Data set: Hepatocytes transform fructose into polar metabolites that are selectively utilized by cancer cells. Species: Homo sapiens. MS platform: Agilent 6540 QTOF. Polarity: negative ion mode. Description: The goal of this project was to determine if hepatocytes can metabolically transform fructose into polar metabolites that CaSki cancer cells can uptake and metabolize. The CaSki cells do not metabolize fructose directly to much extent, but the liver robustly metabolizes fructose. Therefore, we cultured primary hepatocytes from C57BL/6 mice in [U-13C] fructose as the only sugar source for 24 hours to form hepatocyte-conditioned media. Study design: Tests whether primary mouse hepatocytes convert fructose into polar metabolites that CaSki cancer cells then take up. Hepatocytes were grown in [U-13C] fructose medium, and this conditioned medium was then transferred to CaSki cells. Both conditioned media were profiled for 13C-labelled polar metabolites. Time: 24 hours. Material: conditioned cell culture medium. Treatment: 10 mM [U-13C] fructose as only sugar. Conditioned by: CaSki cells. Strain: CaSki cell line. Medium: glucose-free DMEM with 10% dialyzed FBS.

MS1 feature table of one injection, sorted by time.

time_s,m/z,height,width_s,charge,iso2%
130,167.962,9.6e2,11,-,-
130,438.971,9.0e2,25,-,-
130,137.942,8.6e2,9,-,-
131,446.976,1.9e3,6,-,-
131,490.971,1.8e3,10,-,-
131,206.916,1.6e3,9,-,-
131,98.967,1.6e3,5,-,-
131,324.981,1.6e3,39,-,-
131,494.975,1.5e3,26,-,-
131,768.051,1.5e3,4,-,-
131,594.969,1.5e3,25,-,-
131,282.111,1.2e3,14,-,-
131,944.951,1.1e3,12,-,-
131,139.008,9.0e2,13,-,-
131,694.968,8.7e2,15,-,-
131,981.993,8.7e2,12,-,-
132,118.005,1.0e3,16,-,-
132,982.004,9.5e2,45,-,-
132,143.107,8.6e2,29,-,-
133,329.102,1.5e3,4,-,-
133,98.026,6.7e2,26,-,-
134,140.979,1.9e3,8,-,-
134,58.030,1.8e3,3,-,-
134,342.602,1.1e3,7,-,-
134,283.112,6.4e2,12,-,-
135,382.136,1.0e3,4,-,-
136,201.020,2.0e3,7,-,-
136,241.004,1.4e3,6,-,-
136,145.982,1.2e3,19,-,-
136,157.083,1.1e3,8,-,-
136,411.048,9.8e2,7,-,-
136,328.907,8.5e2,4,-,-
136,461.045,7.3e2,6,-,-
136,707.185,6.7e2,8,-,-
136,844.944,5.5e2,8,-,-
137,130.013,1.3e3,8,-,-
137,238.978,1.1e3,14,-,-
137,127.003,1.1e3,7,-,-
137,477.010,8.1e2,5,-,-
137,256.991,6.7e2,5,-,-
137,282.983,6.1e2,10,-,-
137,894.949,5.5e2,9,-,-
138,157.126,8.3e2,18,-,-
138,196.940,8.1e2,12,-,-
138,269.098,7.8e2,9,-,-
138,461.904,5.6e2,14,-,-
139,269.091,8.1e2,9,-,-
139,134.000,6.9e2,17,-,-
140,387.182,1.3e3,8,-,-
140,212.836,7.0e2,16,-,-
140,253.221,6.3e2,8,-,-
141,161.954,9.5e2,24,-,-
141,95.060,6.4e2,10,-,-
141,538.784,5.9e2,14,-,-
142,319.121,6.9e2,14,-,-
142,238.931,6.3e2,10,-,-
142,180.989,6.2e2,14,-,-
143,437.218,1.6e3,8,-,-
143,408.114,1.3e3,12,-,-
143,117.959,9.2e2,7,-,-
143,328.904,9.0e2,13,-,-
143,102.992,6.8e2,5,-,-
144,342.828,9.5e2,13,-,-
144,311.170,8.5e2,11,-,-
144,281.250,8.4e2,40,-,-
144,490.973,7.0e2,9,-,-
144,339.199,6.0e2,9,-,-
144,388.968,5.9e2,12,-,-
144,167.962,5.9e2,8,-,-
144,121.999,5.7e2,13,-,-
145,346.875,1.5e3,22,-,-
145,348.872,1.3e3,29,-,-
145,145.075,9.9e2,5,-,-
145,172.045,6.5e2,7,-,-
146,230.993,1.3e3,11,-,-
146,140.982,1.1e3,34,-,-
146,172.959,1.0e3,12,-,-
146,304.877,8.4e2,13,-,-
146,144.031,7.5e2,6,-,-
147,448.799,7.9e2,17,-,-
147,146.976,7.2e2,17,-,-
147,554.755,6.3e2,12,-,-
148,130.054,1.6e3,15,-,-
148,165.045,1.6e3,6,-,-
148,416.845,8.1e2,18,-,-
148,944.943,7.0e2,24,-,-
149,183.936,6.6e2,11,-,-
149,262.115,6.6e2,8,-,-
149,222.888,6.5e2,22,-,-
149,199.171,5.7e2,10,-,-
149,488.783,5.7e2,8,-,-
150,148.010,1.3e3,9,-,-
150,145.980,1.2e3,6,-,-
150,366.844,1.0e3,10,-,-
150,426.842,9.6e2,27,-,-
150,258.104,8.9e2,7,-,-
151,261.115,1.6e3,7,-,-
151,260.894,1.2e3,10,-,-
151,263.115,1.1e3,10,-,-
151,400.116,1.0e3,9,-,-
151,174.056,8.7e2,7,-,-
151,259.115,8.4e2,9,-,-
152,166.019,1.5e3,4,-,-
152,118.003,6.0e2,10,-,-
153,214.836,8.7e2,24,-,-
153,944.954,7.1e2,11,-,-
153,282.892,5.8e2,5,-,-
153,114.027,5.7e2,7,-,-
154,382.823,8.0e2,24,-,-
154,241.219,7.9e2,13,-,-
154,335.093,6.6e2,8,-,-
155,325.186,1.0e3,43,-,-
155,280.989,9.7e2,11,-,-
155,342.603,8.4e2,20,-,-
155,202.065,6.9e2,7,-,-
155,448.794,6.3e2,11,-,-
155,194.871,6.0e2,10,-,-
155,93.036,5.7e2,7,-,-
156,201.062,1.9e3,8,-,-
156,238.980,1.4e3,56,-,-
156,517.013,9.2e2,9,-,-
156,98.966,8.0e2,32,-,-
156,149.002,7.6e2,18,-,-
156,638.948,7.1e2,22,-,-
156,339.203,6.5e2,11,-,-
156,763.607,6.3e2,19,-,-
156,115.077,5.8e2,12,-,-
156,744.941,5.4e2,13,-,-
157,473.046,1.5e3,20,1,-
157,115.006,1.2e3,16,-,-
157,594.970,1.1e3,33,-,-
157,544.970,9.6e2,29,-,-
157,517.006,9.2e2,15,-,-
157,90.022,8.8e2,14,-,-
157,388.973,7.1e2,13,-,-
157,538.979,6.7e2,18,-,-
157,87.011,6.0e2,6,-,-
157,74.966,5.9e2,8,-,-
157,794.953,5.7e2,36,-,-
157,354.103,5.5e2,9,-,-
157,844.959,5.4e2,9,-,-
158,204.071,1.9e3,15,-,-
158,153.055,1.9e3,11,-,-
158,273.128,1.0e3,8,-,-
158,130.050,9.5e2,5,-,-
158,203.062,9.5e2,7,-,-
158,479.050,8.2e2,13,-,-
158,699.614,8.2e2,41,1,-
158,454.319,6.9e2,20,-,-
158,532.982,6.4e2,14,-,-
158,157.121,5.8e2,11,-,-
159,411.045,1.6e3,14,-,-
159,725.199,1.0e3,11,1,-
159,273.125,8.8e2,11,-,-
159,278.074,8.3e2,4,-,-
159,489.007,8.0e2,6,-,-
159,239.141,6.0e2,7,-,-
159,282.983,5.4e2,19,-,-
160,490.974,8.6e2,25,-,-
160,306.103,5.4e2,12,-,-
161,511.003,8.8e2,20,-,-
161,944.954,7.4e2,7,-,-
161,178.022,7.1e2,9,-,-
161,496.024,5.7e2,14,-,-
162,160.063,1.1e3,15,-,-
162,117.962,1.0e3,12,-,-
162,199.071,7.4e2,9,-,-
162,707.190,5.8e2,16,-,-
163,282.890,6.0e2,10,-,-
163,457.072,5.4e2,12,-,-
164,686.211,1.5e3,24,1,-
164,184.931,1.4e3,10,-,-
164,130.053,1.3e3,7,-,-
164,273.131,8.5e2,5,-,-
164,195.065,7.3e2,7,-,-
164,654.917,5.6e2,8,-,-
164,320.843,5.4e2,9,-,-
165,188.981,1.9e3,26,-,-
165,442.115,1.5e3,15,-,-
165,260.894,1.3e3,9,-,-
165,135.951,8.1e2,8,-,-
165,294.185,7.5e2,7,-,-
165,644.957,7.4e2,21,-,-
165,135.037,6.1e2,14,-,-
165,222.023,6.0e2,15,-,-
166,199.076,9.2e2,7,-,-
167,89.102,1.6e3,12,-,-
167,118.031,1.0e3,14,-,-
167,304.878,7.2e2,12,-,-
167,226.031,7.1e2,8,-,-
167,448.801,6.9e2,12,-,-
167,225.029,6.1e2,16,-,-
168,184.074,1.2e3,6,-,-
169,176.021,1.4e3,9,-,-
169,101.990,1.3e3,21,-,-
169,74.024,1.1e3,16,-,-
169,382.826,8.5e2,18,-,-
169,196.868,6.3e2,6,-,-
170,173.008,1.5e3,14,-,-
170,667.196,1.4e3,17,-,-
170,148.001,1.0e3,7,-,-
170,153.054,9.3e2,7,-,-
170,288.116,6.6e2,7,-,-
170,149.006,5.7e2,7,-,-
171,227.036,1.3e3,14,-,-
171,276.035,1.3e3,14,-,-
171,222.889,6.5e2,22,-,-
171,273.126,5.5e2,5,-,-
172,221.014,1.1e3,5,-,-
172,383.109,7.6e2,12,-,-
172,417.080,7.2e2,9,-,-
173,346.875,1.4e3,27,-,-
173,115.010,1.3e3,11,-,-
173,288.111,8.0e2,7,-,-
173,104.044,6.6e2,11,-,-
173,340.906,6.1e2,8,-,-
174,184.968,1.9e3,13,-,-
174,379.101,7.9e2,25,-,-
174,461.902,7.4e2,47,-,-
174,432.822,7.4e2,16,-,-
175,63.993,6.4e2,4,-,-
176,101.986,1.7e3,11,-,-
176,464.769,7.6e2,19,-,-
176,490.965,6.7e2,6,-,-
176,294.180,6.3e2,7,-,-
176,438.966,6.0e2,15,-,-
177,304.068,1.0e3,12,-,-
177,350.125,9.7e2,13,-,-
177,301.060,8.5e2,12,-,-
177,347.113,7.6e2,11,-,-
177,157.126,7.2e2,13,-,-
178,342.829,1.0e3,19,-,-
178,241.221,7.2e2,14,-,-
178,212.913,6.4e2,17,-,-
179,260.896,1.3e3,11,-,-
179,350.870,6.8e2,22,-,-
179,122.001,6.1e2,8,-,-
179,271.116,6.1e2,5,-,-
179,288.979,5.8e2,6,-,-
179,203.869,5.7e2,5,-,-
180,328.907,9.0e2,28,-,-
180,448.796,7.3e2,16,-,-
180,158.993,6.1e2,14,-,-
181,762.608,1.1e3,22,-,-
181,426.838,1.1e3,29,-,-
181,281.110,1.0e3,13,-,-
181,494.976,8.3e2,7,-,-
181,328.912,7.0e2,8,-,-
182,119.037,1.5e3,14,-,-
182,325.190,1.0e3,11,-,-
182,171.115,9.5e2,10,-,-
182,178.844,7.2e2,19,-,-
182,994.946,7.1e2,18,-,-
183,208.121,1.2e3,11,-,-
183,310.880,7.2e2,7,-,-
183,304.874,6.8e2,11,-,-
183,504.759,5.5e2,6,-,-
183,240.996,5.5e2,9,-,-
184,140.981,1.0e3,8,-,-
184,71.015,8.0e2,12,-,-
184,157.011,7.8e2,12,-,-
184,157.120,6.6e2,10,-,-
184,183.936,6.0e2,23,-,-
184,320.846,5.9e2,9,-,-
185,117.051,1.8e3,41,-,-
185,149.047,1.1e3,10,-,-
185,230.993,8.8e2,11,-,-
185,227.205,8.8e2,25,-,-
185,146.972,7.9e2,6,-,-
185,172.961,7.7e2,9,-,-
185,121.036,7.4e2,8,-,-
185,236.863,7.1e2,13,-,-
186,107.050,7.2e2,11,-,-
186,944.955,5.9e2,6,-,-
186,340.906,5.5e2,11,-,-
187,145.076,8.8e2,7,-,-
187,294.186,8.0e2,7,-,-
187,179.042,7.4e2,11,-,-
188,155.011,1.3e3,17,-,-
188,228.992,1.2e3,13,-,-
189,123.050,9.7e2,8,-,-
189,105.040,6.1e2,13,-,-
190,219.081,1.1e3,8,-,-
190,156.009,6.4e2,14,-,-
191,348.877,1.2e3,8,-,-
191,828.651,1.1e3,8,-,-
191,149.005,9.0e2,56,-,-
191,196.940,6.3e2,27,-,-
191,144.103,5.5e2,14,-,-
191,196.873,5.5e2,5,-,-
192,271.960,1.6e3,10,-,-
193,191.028,9.5e2,11,-,-
193,325.186,8.8e2,13,-,-
193,143.109,7.2e2,39,-,-
193,311.963,5.9e2,6,-,-
193,323.024,5.7e2,14,-,-
193,707.186,5.5e2,10,-,-
194,287.930,1.3e3,14,-,-
194,828.661,1.2e3,12,1,-
194,218.051,8.7e2,14,-,-
194,107.936,6.3e2,15,-,-
194,233.575,6.0e2,9,-,-
194,719.029,5.7e2,13,-,-
194,288.976,5.7e2,10,-,-
194,794.955,5.5e2,24,-,-
195,166.991,1.5e3,11,-,-
195,354.977,1.4e3,19,-,-
195,167.994,1.2e3,4,-,-
195,280.986,1.1e3,9,-,-
195,506.000,7.4e2,12,-,-
195,431.094,5.8e2,6,-,-
195,886.032,5.7e2,11,-,-
195,735.005,5.6e2,10,-,-
195,115.075,5.6e2,12,-,-
195,770.095,5.5e2,9,-,-
196,635.046,1.4e3,11,-,-
196,221.961,1.0e3,21,-,-
196,140.984,9.8e2,11,-,-
196,619.069,8.6e2,12,-,-
196,786.073,8.0e2,11,-,-
196,118.001,6.2e2,19,-,-
196,122.002,5.8e2,23,-,-
197,468.045,1.7e3,12,-,-
197,234.002,1.0e3,16,-,-
197,464.039,9.7e2,11,-,-
197,899.141,7.3e2,8,-,-
197,152.024,6.5e2,19,-,-
197,272.981,5.5e2,14,-,-
198,468.148,1.9e3,17,-,-
198,224.032,1.6e3,16,-,-
198,338.999,1.4e3,11,-,-
198,931.090,1.4e3,9,1,-
198,133.054,1.3e3,16,-,-
198,130.135,1.3e3,6,-,-
198,379.019,1.0e3,10,-,-
198,216.968,9.2e2,15,-,-
198,212.838,9.2e2,64,-,-
198,947.062,9.2e2,6,-,-
198,651.018,9.1e2,12,-,-
198,1098.081,8.5e2,8,-,-
198,325.982,7.5e2,4,-,-
198,499.994,7.3e2,17,-,-
198,802.044,7.2e2,6,-,-
198,969.054,6.2e2,6,-,-
198,1265.073,5.9e2,6,-,-
198,937.096,5.8e2,7,-,-
198,1066.134,5.8e2,6,-,-
198,334.001,5.4e2,6,-,-
199,780.065,1.7e3,8,1,-
199,484.019,1.7e3,12,1,28
199,629.035,1.2e3,10,-,-
199,915.113,1.1e3,9,1,51
199,748.114,1.1e3,10,1,-
199,261.094,9.9e2,9,-,-
199,581.116,9.1e2,10,-,-
199,311.170,7.7e2,13,-,-
199,214.025,6.5e2,10,-,-
199,102.996,6.2e2,15,-,-
199,1249.111,6.1e2,10,-,-
199,1204.053,6.0e2,10,-,-
199,302.042,5.7e2,8,-,-
199,1114.067,5.5e2,7,-,-
200,318.022,7.8e2,8,-,-
200,1120.070,6.0e2,6,-,-
200,239.138,5.8e2,8,-,-
200,953.076,5.4e2,10,-,-
201,238.929,7.9e2,20,-,-
201,281.252,6.8e2,30,-,-
201,158.991,6.1e2,11,-,-
202,91.038,1.9e3,11,-,-
202,562.883,1.1e3,11,-,-
202,422.224,8.0e2,14,-,-
202,428.846,7.2e2,13,-,-
202,506.008,7.0e2,7,-,-
203,828.655,1.6e3,14,1,-
203,544.973,8.9e2,33,-,-
203,812.659,6.2e2,25,-,-
203,488.963,6.0e2,5,-,-
204,271.961,1.5e3,8,-,-
204,303.911,6.3e2,5,-,-
204,180.990,5.9e2,7,-,-
205,287.934,1.3e3,23,-,-
205,196.074,9.6e2,10,-,-
205,311.034,7.0e2,8,-,-
206,169.099,1.6e3,16,-,-
206,273.077,1.1e3,7,-,-
206,135.945,1.0e3,8,-,-
206,337.167,5.5e2,9,-,-
207,244.930,8.4e2,10,-,-
207,280.988,8.2e2,9,-,-
207,104.044,5.7e2,10,-,-
207,196.870,5.3e2,12,-,-
208,348.874,1.2e3,18,-,-
208,302.002,8.8e2,4,-,-
208,644.967,7.3e2,16,-,-
208,311.167,6.5e2,12,-,-
209,438.969,8.9e2,10,-,-
209,201.118,8.8e2,15,-,-
209,58.030,8.7e2,61,-,-
209,235.075,8.0e2,6,-,-
